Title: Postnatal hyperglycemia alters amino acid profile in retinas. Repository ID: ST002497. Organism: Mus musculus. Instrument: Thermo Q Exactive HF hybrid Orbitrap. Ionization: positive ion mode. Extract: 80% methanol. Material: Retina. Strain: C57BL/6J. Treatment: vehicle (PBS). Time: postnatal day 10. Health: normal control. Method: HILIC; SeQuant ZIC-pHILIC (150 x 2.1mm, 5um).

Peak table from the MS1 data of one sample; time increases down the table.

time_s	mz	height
159	416.227	7.6e4
159	348.289	7.4e4
159	322.077	6.4e4
159	396.332	5.5e4
159	364.284	5.2e4
159	316.284	5.1e4
159	325.216	5.1e4
159	293.174	4.6e4
159	329.247	4.6e4
159	253.216	3.8e4
159	352.305	3.5e4
159	142.086	3.4e4
160	279.232	4.3e5
160	327.008	2.8e5
160	329.005	2.5e5
160	277.180	2.4e5
160	500.379	2.4e5
160	432.238	2.1e5
160	272.200	1.7e5
160	286.237	1.4e5
160	404.352	1.4e5
160	271.226	1.2e5
160	147.065	9.7e4
160	331.002	9.3e4
160	297.242	9.0e4
160	306.279	8.3e4
160	387.316	7.9e4
160	343.199	7.6e4
160	288.253	6.2e4
160	314.305	5.3e4
160	83.050	5.0e4
160	227.200	4.7e4
160	418.243	4.4e4
160	256.263	4.4e4
160	340.194	4.4e4
160	250.119	4.3e4
160	301.216	3.8e4
160	374.196	3.8e4
160	322.186	3.7e4
160	362.269	3.5e4
160	98.985	3.5e4
160	380.279	3.5e4
160	297.169	3.4e4
162	260.168	2.3e5
162	295.190	1.6e5
162	328.248	1.5e5
162	276.217	1.4e5
162	161.096	1.2e5
162	295.227	1.2e5
162	404.057	1.2e5
162	277.216	1.0e5
162	282.279	9.8e4
162	129.055	9.1e4
162	203.107	8.9e4
162	262.143	8.6e4
162	281.102	8.0e4
162	299.258	6.8e4
162	134.096	6.5e4
162	507.184	6.3e4
162	280.263	5.0e4
162	415.211	4.5e4
162	93.070	4.1e4
162	338.178	3.8e4
162	299.161	3.7e4
163	236.113	4.1e5
163	331.216	4.0e5
163	121.065	3.9e5
163	442.337	3.6e5
163	508.180	2.4e5
163	239.128	2.0e5
163	118.065	1.9e5
163	413.176	1.4e5
163	429.207	9.6e4
163	326.196	9.3e4
163	326.178	9.3e4
163	263.200	8.1e4
163	409.162	7.8e4
163	312.217	7.4e4
163	165.055	7.2e4
163	460.269	6.9e4
163	314.196	6.6e4
163	241.180	6.5e4
163	276.108	6.1e4
163	321.169	6.1e4
163	338.196	6.0e4
163	249.185	5.6e4
163	199.169	5.4e4
163	308.279	5.4e4
163	332.279	4.9e4
163	171.138	4.6e4
163	315.195	4.5e4
163	330.264	4.4e4
163	349.107	4.1e4
163	183.065	3.9e4
163	514.359	3.8e4
163	285.133	3.6e4
163	330.327	3.2e4
165	430.203	4.3e5
165	338.142	3.9e5
165	221.117	2.5e5
